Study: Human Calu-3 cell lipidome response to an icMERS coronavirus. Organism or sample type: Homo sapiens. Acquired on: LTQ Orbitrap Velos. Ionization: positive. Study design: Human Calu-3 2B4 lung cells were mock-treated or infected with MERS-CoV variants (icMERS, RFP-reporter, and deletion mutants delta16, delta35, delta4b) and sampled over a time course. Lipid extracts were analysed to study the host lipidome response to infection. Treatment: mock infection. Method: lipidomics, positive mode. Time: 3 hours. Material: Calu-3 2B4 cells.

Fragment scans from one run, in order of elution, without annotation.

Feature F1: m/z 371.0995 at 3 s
strong (>30%): 266.9987 285.0092 355.0695
medium (5-30%): 149.0450 281.0505 299.0624
weak (<5%): 91.0558 111.0427 117.8879 154.0830 181.9980 220.1438 268.9769 339.0366 354.1394

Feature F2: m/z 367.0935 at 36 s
strong (>30%): 309.0045
medium (5-30%): 165.0306 265.1680 304.1603 307.3267 332.2834 340.0781 348.7375 349.3448
weak (<5%): 125.0260 175.0245 253.0746 285.2792 290.2985 303.0544 320.9714

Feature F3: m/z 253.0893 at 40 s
strong (>30%): 235.1395
medium (5-30%): 113.0640 137.0855 151.1704 165.1566 168.1354 177.0104 192.9864 209.1888 211.1046 236.2585
weak (<5%): 68.9229 111.1256 121.1221 127.1149 128.0735 143.0265 194.1188 197.0501 233.8004

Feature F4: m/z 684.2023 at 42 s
strong (>30%): 429.0780
medium (5-30%): 221.0282 341.0847 355.1768 358.8965 445.4436 589.6634 642.4149 649.6833 667.4472
weak (<5%): 281.1226 513.3048 595.7759 640.2376 665.6959

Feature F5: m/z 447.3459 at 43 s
strong (>30%): 141.1133 289.1563 431.0663
medium (5-30%): 84.9645 98.9305 166.9853 227.0462 307.0194 327.7009 343.1254 385.0425 429.1214 430.1310
weak (<5%): 133.0065 148.9408 258.0350 287.8293 340.9530 359.1270 386.8427 387.9586 410.9914 432.0626

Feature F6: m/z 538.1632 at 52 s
strong (>30%): 283.1444 505.1821 521.2003
medium (5-30%): 281.3333 301.2787 520.3312 530.1524
weak (<5%): 221.1999 240.1208 300.0794 417.0247 456.0488 478.3305 493.6970

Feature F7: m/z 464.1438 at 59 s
strong (>30%): 447.0919
medium (5-30%): 222.1695 239.0465 390.4819 404.1057 420.9389 446.0865
weak (<5%): 138.9855 356.3430 383.0206 401.1777 442.3699 445.2870

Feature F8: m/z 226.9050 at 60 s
strong (>30%): 209.1694
medium (5-30%): 81.0775 167.1282 168.9951 191.1902 211.1002
weak (<5%): 95.0665 97.0125 113.1048 121.0868 173.0949 192.1652 210.2371

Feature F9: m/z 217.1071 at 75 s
strong (>30%): 155.1270 173.1796 199.2033
medium (5-30%): 110.9099 147.1020 156.0996 157.0517 158.1819 161.1829 176.7967

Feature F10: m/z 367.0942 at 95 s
strong (>30%): 309.0356 340.1221 349.3148
medium (5-30%): 123.0369 164.9658 171.0206 175.1888 247.2891 290.9580 307.2933 321.1801 323.1529 324.1596 331.1450
weak (<5%): 183.1026 207.2405 226.9183 268.9820 284.9738

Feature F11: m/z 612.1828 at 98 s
strong (>30%): 355.0080 356.0609 357.1207
medium (5-30%): 220.9731 299.0894 372.1205 373.2831 505.2052 526.9184 550.5245 560.3856 579.4764 595.0719
weak (<5%): 341.1394 402.2737 437.2954 472.1625 481.2751 594.1262

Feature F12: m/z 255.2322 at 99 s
strong (>30%): 237.2048
medium (5-30%): 70.9844 97.1185 125.1012 163.0064 167.0323 185.1873 197.1004 205.2200 208.9524 213.1198 236.0862
weak (<5%): 93.0269 126.1204 153.1711 177.0556 227.0041

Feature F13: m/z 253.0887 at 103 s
strong (>30%): 194.9944 235.2523
medium (5-30%): 59.0885 83.0996 151.0067 165.1623 175.1275 177.1846 207.1716 211.0278 237.1333
weak (<5%): 129.0722 143.1894 183.1469 193.0266 197.1048

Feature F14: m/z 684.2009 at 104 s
strong (>30%): 429.1687
medium (5-30%): 341.1926 355.1133 428.2965 667.2870
weak (<5%): 489.1068 563.3488 647.8709 666.2604

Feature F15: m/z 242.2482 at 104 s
strong (>30%): 242.2477
medium (5-30%): 224.8965
weak (<5%): 99.9808 100.0798 106.8783 116.9944 141.1198 164.8257 202.8853 228.9859

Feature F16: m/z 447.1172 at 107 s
strong (>30%): 140.9973 431.1438
medium (5-30%): 289.2354 307.2612 343.2732 349.0962 428.9370
weak (<5%): 85.0840 98.9438 207.0499 316.3476 319.3791 327.1045 360.9739 389.3802 402.4204 411.3951 438.8462

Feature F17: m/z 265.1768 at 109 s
strong (>30%): 206.1455 247.2919
medium (5-30%): 149.1742 163.1094 167.0319 177.0813 191.1208 207.0193 251.0810
weak (<5%): 59.0354 85.0766 121.0229 122.9624 125.0112 128.9051 135.0639 152.9984 165.0686 233.2924

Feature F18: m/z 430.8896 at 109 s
strong (>30%): 320.9274
medium (5-30%): 169.0869 209.0185 318.9077 333.2629 341.0473 342.1918 343.0604 361.2078 372.9408 408.1799
weak (<5%): 119.0835 137.0829 197.1291 343.8788 346.9360 387.0210 405.0581 422.1778

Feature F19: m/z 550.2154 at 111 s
strong (>30%): 221.1032 369.2459 517.2827 532.5870 533.3571
medium (5-30%): 207.1743 295.1740 371.3853 429.1372 443.3387 444.0748 465.2380 490.1670 505.9442 520.0615 523.9615 534.4180

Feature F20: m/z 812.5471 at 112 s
strong (>30%): 627.5668
medium (5-30%): 207.9569 605.5748 725.5752 726.9678
weak (<5%): 613.6897 632.9364 714.5970 763.9318

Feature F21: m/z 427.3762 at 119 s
strong (>30%): 269.1715
medium (5-30%): 111.0559 129.0413 185.1686 287.3152 315.3847 328.9413 409.4325
weak (<5%): 141.1788 203.1657 297.3399 319.1873 347.0357 353.3027 365.3119 369.4213 396.4517 401.1110

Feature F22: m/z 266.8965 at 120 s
strong (>30%): 128.8962 239.2803 249.2538
medium (5-30%): 128.0585 135.1696 141.0565 151.1608 183.2163 185.1480 207.1883 209.2176 211.1471 223.1384 225.0468 231.2594 248.2450
weak (<5%): 136.1157

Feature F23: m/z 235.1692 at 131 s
strong (>30%): 129.0585 217.2106
medium (5-30%): 117.0972 137.1640 151.1075 160.9428 177.1826 179.1496 193.0987 218.0732

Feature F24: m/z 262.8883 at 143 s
strong (>30%): 164.9212 262.8875
medium (5-30%): 142.9384 244.8967
weak (<5%): 204.2109 220.9247

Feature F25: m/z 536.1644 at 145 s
strong (>30%): 149.0444 281.0508 299.0610 415.0362
medium (5-30%): 126.8683 147.0658 167.8416 221.0844 223.0621 241.9651 326.9662 328.7222 337.0529 341.0161 344.9762
weak (<5%): 91.9090 162.9621

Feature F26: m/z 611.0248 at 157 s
strong (>30%): 350.9965 448.9730
medium (5-30%): 115.0063 133.1294 136.9612 197.8273 213.0703 222.9160 307.9922 318.9361 330.1803 336.9462 353.1064 355.0670 356.0710 369.0077 376.6955 401.9857 405.0186 424.0272 538.9310 543.9398 561.6885 567.6171 599.8168

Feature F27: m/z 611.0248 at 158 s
strong (>30%): 355.0670 356.1908 449.0405
medium (5-30%): 177.9983 276.0950 369.1433 388.2572 397.1803 435.5243 464.3620 480.5129 482.0853 512.9642 567.4340 576.2004 578.1830 578.8867 593.4669 602.5034
weak (<5%): 221.0442 269.0370 271.2662 336.1713 341.2754 431.3734 516.3408 592.1730 594.2542

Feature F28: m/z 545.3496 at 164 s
strong (>30%): 527.4571 536.9035
medium (5-30%): 326.2672 372.3192 373.2762 380.2365 390.2649 398.4244 406.2682 439.8663 481.6596 488.2311 489.3022 492.0018 500.2982 510.2437 519.0305 528.4746 534.2040 536.0417
weak (<5%): 312.2994 314.1997 369.3717 395.4391 411.0517 421.3387 457.2035 482.4343

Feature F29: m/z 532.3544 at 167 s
strong (>30%): 431.3998 487.4786
medium (5-30%): 375.3559 432.3150 486.8745 488.2123

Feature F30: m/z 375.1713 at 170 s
strong (>30%): 263.0467 319.1092 375.1720

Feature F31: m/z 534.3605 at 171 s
strong (>30%): 376.1747 377.1779 433.2404
medium (5-30%): 320.1125 321.1148 375.1721 432.2373
weak (<5%): 263.0285 319.1068 387.1127 489.3013 527.7081

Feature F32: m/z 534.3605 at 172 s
strong (>30%): 488.3787 489.3512
medium (5-30%): 432.2823 433.2939 487.5615
weak (<5%): 431.2939

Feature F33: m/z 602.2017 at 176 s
strong (>30%): 268.1036
medium (5-30%): 136.0021 539.5004 567.5562 584.5273 585.5328
weak (<5%): 215.2351 303.3180 308.1708 385.2767 407.4084 443.3128 467.3356 521.4494 544.5024 545.3576 557.4025 583.8331 590.5393 593.5990

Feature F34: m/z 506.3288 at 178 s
strong (>30%): 376.1747 377.1778
medium (5-30%): 319.1074 320.1138 321.1143 375.1718 432.2378 433.2404
weak (<5%): 99.0435 133.0860 387.1735 489.3060

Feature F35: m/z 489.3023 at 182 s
strong (>30%): 376.1748 377.1777
medium (5-30%): 320.1119 321.1147 375.1719 433.2402
weak (<5%): 319.1088 432.2387 489.3087

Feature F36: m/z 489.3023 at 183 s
strong (>30%): 432.3012 433.2398
medium (5-30%): 376.1797 377.1638
weak (<5%): 431.3567

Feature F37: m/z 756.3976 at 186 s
strong (>30%): 268.0619 269.0607 270.1217 739.5700
medium (5-30%): 488.4748 553.4261 615.7257 655.4485 675.7446 688.4376 689.4725 693.0685 711.6443 720.2402 738.5322
weak (<5%): 199.1949 290.2489 291.3605 419.1459 467.2084 475.4344 487.6649 490.2326 568.8397 619.7744 658.5681 685.5151 735.5787

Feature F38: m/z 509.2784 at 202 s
strong (>30%): 453.2788
medium (5-30%): 454.2564
weak (<5%): 397.3247 421.3554 491.3634

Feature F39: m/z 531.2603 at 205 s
strong (>30%): 283.1028 295.1952 345.0803 382.3665 469.1249 473.2825 487.2174 496.3456 504.8951 511.2754
medium (5-30%): 191.1989 195.1464 319.2821 328.3812 329.2900 333.2768 351.2097 381.2681 390.2008 395.2200 402.4457 411.3546 419.0492 429.2725 475.2906 480.2390 497.0414 513.5577

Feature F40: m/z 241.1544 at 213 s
strong (>30%): 241.1546
weak (<5%): 93.9821 140.9698 146.0995 170.0627 171.9225

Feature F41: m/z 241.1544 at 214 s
strong (>30%): 196.1884 205.1724 223.2596
medium (5-30%): 69.0993 81.0178 97.1332 114.9794 120.9401 125.1672 127.0190 129.0971 179.1459 181.1381 209.1185
weak (<5%): 95.0576 111.0632 141.1643 169.0981 195.2224

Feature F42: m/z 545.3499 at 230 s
strong (>30%): 410.2164 487.3824 527.6304
medium (5-30%): 201.1810 221.0938 235.2663 268.9705 296.2041 324.3358 351.1731 356.3267 358.2561 363.0017 370.2495 379.1580 380.1861 394.1389 409.3239 414.0697 416.2539 439.4350 469.0924 485.3679 499.1173 500.3082 501.3993 505.9354 528.3571

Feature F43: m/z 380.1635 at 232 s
strong (>30%): 100.1117 204.0065 205.0102 238.0269 239.0310 249.9906
medium (5-30%): 106.1163 107.0471 143.0080 168.9224 186.9112 215.7796 217.2440 257.8383 314.0168 348.1708 361.0019 362.1935

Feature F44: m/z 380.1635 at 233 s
strong (>30%): 160.0238 335.2131 348.3099 362.3246 363.3487 371.3606
medium (5-30%): 100.0965 167.1199 176.1272 178.1594 195.1887 204.0491 204.9262 209.1284 216.0487 219.1009 239.2124 250.2628 251.2692 261.1887 267.1724 281.1882 296.1440 321.2149 333.0287 334.2658 336.2894 351.3729

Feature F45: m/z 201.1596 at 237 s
strong (>30%): 74.0125 138.0919 156.1809 171.0967 184.1178
medium (5-30%): 56.0551 83.9712 113.1173 123.1560 155.0275 157.1815 168.1214 173.1213 174.0485
weak (<5%): 102.0884 114.0437 128.1512 145.0300 158.1788 169.0903

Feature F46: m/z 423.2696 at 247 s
strong (>30%): 347.3094 365.3071 405.3682
medium (5-30%): 95.9395 112.8703 114.9670 120.9536 122.9626 140.0864 157.0687 159.1343 210.1568 236.2131 251.2505 273.3239 286.2155 295.2093 304.1062 329.2748 338.0992 349.0326 363.2465 378.1018 380.2054 387.4046 393.2033 397.0144 414.7779

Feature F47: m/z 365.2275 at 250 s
strong (>30%): 174.1014
medium (5-30%): 232.1565 267.1898 302.1395 307.1730 320.2799 347.2731 348.2324
weak (<5%): 99.0966 156.1170 169.0911 206.1522 222.0081 239.2160 245.0251 252.1808 267.8056 277.0371 304.1064 329.3076 333.1951

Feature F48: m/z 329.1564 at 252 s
strong (>30%): 197.0865 255.1114
medium (5-30%): 123.0209 136.9984 181.1132 183.0432 195.1040 250.9531 253.0410 269.1303 311.2712 312.2357
weak (<5%): 125.1087 139.0552 151.1993 165.0242 174.9668 176.1143 211.1696 237.1037 239.1251 271.2374 284.1974 297.2463

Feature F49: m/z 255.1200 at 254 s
strong (>30%): 122.9476 181.0388 195.0994 237.1366
medium (5-30%): 137.0242 140.1632 197.0676 219.1973 238.2214
weak (<5%): 112.9783 138.1039 149.0795 171.0028 179.1130 182.0589 182.9501 194.1989 199.1656 209.1407 210.1894 223.1035

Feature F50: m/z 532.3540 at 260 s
strong (>30%): 375.1717 376.1749 432.2374 488.3004
medium (5-30%): 195.0030 431.2335
weak (<5%): 319.1114 487.2960

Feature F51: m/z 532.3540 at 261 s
strong (>30%): 488.3333
medium (5-30%): 431.2896 432.2464 487.4620
weak (<5%): 515.3978 516.2648
